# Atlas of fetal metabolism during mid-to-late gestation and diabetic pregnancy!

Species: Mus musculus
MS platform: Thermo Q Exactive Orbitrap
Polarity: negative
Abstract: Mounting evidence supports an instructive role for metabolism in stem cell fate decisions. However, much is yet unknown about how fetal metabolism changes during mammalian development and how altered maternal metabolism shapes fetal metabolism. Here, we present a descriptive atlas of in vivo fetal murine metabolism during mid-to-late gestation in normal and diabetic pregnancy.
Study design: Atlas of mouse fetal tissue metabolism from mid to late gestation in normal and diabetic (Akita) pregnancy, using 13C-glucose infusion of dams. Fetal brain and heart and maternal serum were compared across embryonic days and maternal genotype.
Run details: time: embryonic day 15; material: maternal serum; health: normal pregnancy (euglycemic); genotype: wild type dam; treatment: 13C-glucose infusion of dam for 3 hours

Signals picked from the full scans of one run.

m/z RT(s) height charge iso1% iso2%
231.0609 462 6.0e4 - - -
189.0581 465 5.9e5 - - -
454.0428 465 5.8e5 - - -
190.0616 465 5.0e5 - - -
584.1683 465 3.8e5 - - -
130.9992 465 3.1e5 - - -
567.1111 465 2.8e5 - - -
537.1001 465 2.2e5 - - -
512.1011 465 1.7e5 - - -
191.0650 465 1.3e5 - - -
182.9875 465 1.1e5 - - -
578.1479 467 5.0e5 1 39 -
328.9901 467 4.5e5 - - -
225.0979 467 4.4e5 - - -
344.0038 467 3.2e5 - - -
163.9521 467 3.2e5 - - -
545.1017 467 2.3e5 - - -
182.9360 467 1.3e5 - - -
328.8762 470 5.5e5 - - -
462.0656 470 5.0e5 - - -
329.1085 470 4.8e5 - - -
163.9561 470 4.6e5 - - -
329.0610 470 3.9e5 - - -
163.9954 470 3.4e5 - - -
291.1486 470 2.7e5 - - -
725.0578 473 6.4e5 - - -
337.0183 473 5.7e5 - - -
169.9748 473 4.8e5 - - -
284.0311 473 3.0e5 - - -
291.1142 473 2.6e5 - - -
244.0000 473 2.4e5 - - -
90.9697 473 2.3e5 - - -
80.1183 473 2.1e5 - - -
183.9905 473 1.9e5 - - -
73.2294 473 1.9e5 - - -
311.0182 473 1.9e5 - - -
140.0006 473 1.5e5 - - -
989.6027 473 1.5e5 - - -
292.0310 473 1.3e5 - - -
993.0941 473 1.2e5 - - -
203.1024 473 8.4e4 - - -
228.9891 473 7.3e4 - - -
155.9689 476 6.1e5 - - -
328.9725 476 6.1e5 - - -
164.0157 476 5.4e5 - - -
163.9829 476 5.4e5 - - -
164.0190 476 4.6e5 - - -
321.0404 476 4.5e5 - - -
72.7705 476 4.3e5 - - -
168.0047 476 4.0e5 - - -
329.0729 476 3.5e5 - - -
164.0253 476 3.2e5 - - -
809.1049 476 3.0e5 1 67 -
273.0717 476 2.7e5 - - -
71.5666 476 2.2e5 - - -
156.0268 476 2.2e5 - - -
125.9847 476 1.8e5 - - -
145.5380 476 1.6e5 - - -
187.0708 476 1.4e5 - - -
272.0316 476 1.2e5 - - -
143.0807 476 1.1e5 - - -
86.0225 476 9.0e4 - - -
129.0904 476 7.4e4 - - -
156.0729 479 6.2e5 2 20 -
156.0278 479 6.0e5 - - -
291.0353 479 5.6e5 - - -
647.0803 479 4.1e5 - - -
583.1709 479 3.3e5 - - -
123.0414 479 3.3e5 - - -
71.4541 479 2.5e5 - - -
313.0813 479 2.2e5 - - -
600.1172 479 2.0e5 - - -
156.0333 479 1.5e5 - - -
156.0478 479 1.4e5 - - -
941.1686 482 6.2e5 1 66 65
248.0171 482 5.8e5 - - -
605.1406 482 5.7e5 1 41 -
335.0331 482 5.3e5 - - -
78.2629 482 4.8e5 - - -
627.6105 482 4.3e5 1 43 -
146.0442 482 4.0e5 - - -
313.9952 482 3.2e5 - - -
470.0801 482 3.1e5 2 79 -
247.5167 482 3.1e5 - - -
268.0539 482 2.6e5 - - -
247.0160 482 2.6e5 - - -
504.1238 482 2.6e5 - - -
177.0389 482 2.1e5 - - -
253.0305 482 1.9e5 - - -
153.9971 482 1.7e5 - - -
212.0638 482 1.7e5 - - -
110.0075 482 1.6e5 - - -
74.0231 482 1.3e5 - - -
792.1280 482 1.1e5 2 138 -
78.5134 482 9.5e4 - - -
369.0592 482 6.9e4 - - -
313.2024 485 6.1e5 - - -
313.1929 485 3.2e5 - - -
313.0873 485 2.9e5 - - -
313.0106 485 2.0e5 - - -
242.9955 485 1.9e5 - - -
313.0975 485 1.4e5 - - -
784.6399 485 1.3e5 - - -
742.0214 485 1.1e5 - - -
235.1691 485 9.3e4 - - -
166.0274 489 3.2e5 - - -
252.0170 489 2.1e5 - - -
291.0165 489 2.1e5 - - -
275.0452 489 1.1e5 - - -
804.2068 489 1.0e5 - - -
382.0991 489 1.0e5 - - -
649.0921 489 9.9e4 - - -
115.0019 489 9.6e4 - - -
177.0970 489 7.9e4 - - -
180.4974 489 5.3e4 - - -
160.0598 492 4.0e5 - - -
341.9976 492 3.1e5 - - -
607.1285 492 2.7e5 1 28 -
222.4828 492 1.7e5 - - -
803.2075 492 1.2e5 - - -
130.0492 492 1.1e5 - - -
300.0471 492 5.8e4 - - -
157.0601 492 3.8e4 - - -
182.9293 492 3.6e4 - - -
93.0329 492 3.6e4 - - -
166.0207 495 4.3e5 - - -
131.0332 495 1.7e5 - - -
150.0381 495 1.2e5 - - -
667.0541 495 1.2e5 - - -
236.0760 495 8.2e4 - - -
182.9536 495 7.2e4 - - -
186.0390 495 7.0e4 - - -
142.0492 495 5.9e4 - - -
671.0495 495 5.2e4 - - -
289.9938 495 4.7e4 - - -
501.1188 495 3.1e4 - - -
142.4961 495 3.1e4 - - -
176.9917 498 4.0e5 2 19 -
177.9910 498 2.6e5 - - -
294.9919 498 1.7e5 - - -
115.0383 498 1.2e5 - - -
263.0087 498 1.2e5 - - -
483.1078 498 7.3e4 - - -
176.4950 498 7.3e4 - - -
547.1351 498 5.8e4 - - -
254.0329 498 4.7e4 - - -
265.0070 498 4.0e4 - - -
366.0658 498 3.7e4 - - -
430.9700 498 2.0e4 - - -
224.0219 501 3.7e5 - - -
385.0607 501 1.1e5 - - -
463.0950 501 9.6e4 - - -
505.0774 501 9.0e4 - - -
218.0292 501 5.9e4 - - -
327.0665 501 5.1e4 - - -
174.0151 501 5.1e4 - - -
485.0640 501 4.3e4 - - -
293.9963 501 4.1e4 - - -
194.0110 501 4.0e4 - - -
168.0484 501 3.7e4 - - -
209.0114 501 2.7e4 - - -
184.9343 501 2.5e4 - - -
129.0220 501 2.3e4 - - -
173.4952 505 5.6e5 - - -
255.0460 505 2.9e5 1 13 14
363.0317 505 2.1e5 - - -
381.0421 505 2.0e5 - - -
229.0104 505 2.0e5 - - -
372.9688 505 1.3e5 - - -
190.9475 505 1.3e5 - - -
365.0344 505 9.1e4 - - -
103.9972 505 7.5e4 - - -
80.9730 505 7.1e4 - - -
255.0584 505 6.3e4 - - -
128.9785 505 6.2e4 - - -
389.9833 505 6.0e4 - - -
277.1132 505 5.9e4 - - -
341.1074 505 5.8e4 - - -
217.0144 505 5.3e4 - - -
208.9495 505 5.1e4 - - -
662.0583 505 4.6e4 - - -
312.0064 505 4.5e4 - - -
648.1967 505 3.9e4 - - -
135.0433 505 3.9e4 - - -
405.0876 505 3.3e4 - - -
285.9884 505 3.3e4 - - -
147.0336 505 2.9e4 - - -
387.0768 505 2.9e4 - - -
94.9543 505 2.6e4 - - -
111.0071 508 5.9e5 1 7 -
172.9963 508 5.5e5 1 6 -
165.0388 508 3.7e5 1 7 -
85.0279 508 2.9e5 - - -
115.0487 508 2.5e5 - - -
427.0513 508 2.1e5 1 16 -
173.9938 508 2.0e5 - - -
409.0411 508 1.9e5 - - -
260.0221 508 1.6e5 - - -
337.0397 508 1.3e5 - - -
355.0502 508 9.9e4 - - -
